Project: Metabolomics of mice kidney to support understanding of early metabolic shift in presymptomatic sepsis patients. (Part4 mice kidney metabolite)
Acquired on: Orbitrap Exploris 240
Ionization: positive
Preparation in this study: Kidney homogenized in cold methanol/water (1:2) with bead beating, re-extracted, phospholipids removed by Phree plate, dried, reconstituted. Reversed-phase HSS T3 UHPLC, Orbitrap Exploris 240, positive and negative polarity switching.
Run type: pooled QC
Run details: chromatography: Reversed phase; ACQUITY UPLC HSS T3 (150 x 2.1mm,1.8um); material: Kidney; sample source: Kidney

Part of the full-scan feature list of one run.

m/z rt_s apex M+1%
875.430 396 3.3e5 -
797.001 396 3.0e5 -
689.362 396 2.7e5 -
453.230 396 2.6e5 -
511.793 396 1.9e6 50
489.275 396 1.8e6 52
511.347 396 1.6e6 -
368.216 396 1.5e6 -
302.207 396 1.5e6 -
331.989 396 1.2e6 76
680.412 396 1.2e6 61
430.276 396 1.0e6 55
644.909 396 9.9e5 87
687.386 396 8.4e5 129
458.309 396 8.2e5 -
415.219 396 7.9e5 -
846.969 396 7.8e5 -
324.190 396 7.0e5 -
490.286 396 5.9e5 -
497.480 396 5.8e5 -
574.319 396 5.7e5 77
171.113 396 5.5e5 -
699.919 396 5.3e5 -
771.432 396 4.6e5 64
847.470 396 3.7e5 -
522.339 396 3.1e5 -
187.108 396 2.6e5 -
637.078 397 1.8e6 -
433.748 397 1.7e6 52
256.166 397 1.5e6 -
549.783 397 1.0e6 77
296.158 397 1.0e6 -
358.174 397 9.6e5 -
446.240 397 9.3e5 -
413.756 397 7.5e5 -
453.943 397 6.8e5 82
712.870 397 6.5e5 68
637.579 397 6.0e5 -
627.371 397 5.9e5 -
247.144 397 4.5e5 -
619.814 397 4.3e5 -
213.160 397 4.1e5 -
753.396 397 3.4e5 -
394.234 397 3.3e5 -
709.385 397 2.4e5 -
255.132 398 1.1e6 -
580.070 398 9.7e5 -
521.748 398 7.8e5 50
524.794 398 6.6e5 -
772.757 398 6.5e5 117
748.064 398 5.4e5 -
580.321 398 5.2e5 -
568.346 398 4.8e5 70
405.216 398 4.7e5 -
807.399 398 4.6e5 63
561.550 398 4.2e5 -
389.240 398 4.2e5 -
496.285 398 4.1e5 -
495.768 398 3.5e5 -
499.275 398 3.4e5 -
554.327 398 3.1e5 -
411.222 398 3.1e5 -
753.145 398 3.0e5 -
586.340 398 3.0e5 -
831.120 398 2.8e5 -
171.102 398 2.6e5 -
499.476 398 2.4e5 -
640.581 398 2.0e6 -
853.438 398 1.7e6 160
216.063 398 1.5e6 -
373.245 398 1.5e6 19
640.331 398 1.3e6 99
623.842 398 1.1e6 55
693.428 398 1.1e6 -
623.592 398 8.7e5 112
641.083 398 6.3e5 -
395.227 398 5.3e5 -
831.618 398 5.3e5 -
634.611 398 5.1e5 66
831.217 398 4.9e5 -
157.133 398 4.6e5 -
553.609 398 4.4e5 -
746.134 398 4.3e5 107
845.439 398 4.1e5 -
829.985 398 3.1e5 -
668.874 399 1.9e6 60
675.387 399 1.8e6 95
399.128 399 1.4e6 -
346.180 399 1.4e6 -
662.347 399 1.3e6 128
596.328 399 7.0e5 64
608.296 399 6.6e5 -
698.848 399 6.5e5 79
359.229 399 5.8e5 -
705.366 399 4.0e5 -
283.126 399 3.1e5 -
830.094 399 3.0e5 -
356.162 399 2.9e5 -
423.224 399 2.7e5 -
381.211 399 2.4e5 -
328.223 400 2.0e6 16
382.245 400 1.5e6 18
663.328 400 1.3e6 71
516.339 400 1.2e6 -
203.139 400 1.2e6 -
853.478 400 1.2e6 105
318.202 400 1.1e6 -
754.918 400 9.9e5 88
709.075 400 8.2e5 -
642.373 400 7.1e5 72
529.980 400 6.7e5 -
665.024 400 6.1e5 120
794.467 400 5.1e5 -
225.121 400 5.1e5 -
799.675 400 5.1e5 -
709.410 400 4.7e5 -
413.276 400 4.5e5 -
350.206 400 3.4e5 -
437.239 400 3.2e5 -
375.203 400 2.1e6 20
338.205 400 1.6e6 -
906.975 400 1.1e6 91
290.150 400 9.6e5 -
612.312 400 8.7e5 102
720.149 400 3.5e5 -
404.227 400 3.3e5 -
392.218 400 3.1e5 -
508.275 400 2.7e5 -
800.174 400 2.4e5 -
534.310 401 1.3e6 52
825.954 401 1.1e6 102
814.181 401 1.0e6 -
813.930 401 9.3e5 68
524.782 401 8.2e5 -
261.144 401 8.1e5 -
715.925 401 8.0e5 -
601.356 401 7.6e5 76
463.751 401 7.2e5 -
630.361 401 6.3e5 -
346.197 401 4.3e5 -
435.273 401 4.1e5 -
772.407 401 3.4e5 -
918.471 401 2.8e5 -
172.097 401 1.9e6 -
239.137 401 1.7e6 -
609.656 401 1.0e6 112
671.385 401 7.5e5 -
648.366 401 6.4e5 75
360.213 401 5.9e5 -
185.128 401 5.6e5 -
560.402 401 5.5e5 -
283.142 401 4.9e5 -
199.180 401 4.6e5 -
754.406 401 3.3e5 -
460.276 401 2.9e5 -
699.683 401 2.8e5 -
224.084 402 1.6e6 -
375.130 402 1.5e6 -
804.414 402 1.5e6 60
804.664 402 1.4e6 -
594.313 402 1.2e6 56
596.290 402 1.0e6 47
783.737 402 1.0e6 136
588.306 402 9.8e5 -
794.717 402 9.0e5 -
804.163 402 8.4e5 42
588.055 402 8.1e5 80
596.039 402 7.1e5 97
397.112 402 6.7e5 -
391.201 402 6.5e5 -
289.116 402 5.5e5 -
599.653 402 5.0e5 77
366.202 402 4.9e5 -
795.052 402 4.7e5 -
447.282 402 4.5e5 -
732.183 402 4.3e5 -
793.921 402 4.2e5 -
360.195 402 4.0e5 -
264.143 402 3.5e5 -
805.960 402 3.5e5 -
671.159 402 3.2e5 -
549.311 402 3.2e5 -
702.378 402 2.9e5 128
400.186 402 2.5e5 -
696.170 403 1.7e6 50
674.051 403 1.6e6 98
781.082 403 1.4e6 163
695.919 403 1.0e6 119
336.138 403 9.6e5 -
354.200 403 9.5e5 -
393.757 403 9.1e5 43
506.041 403 6.8e5 -
412.210 403 5.5e5 -
927.890 403 5.4e5 111
505.790 403 5.4e5 -
670.911 403 5.1e5 -
397.185 403 3.9e5 -
789.411 403 3.5e5 -
445.759 403 3.3e5 -
627.346 403 2.9e5 -
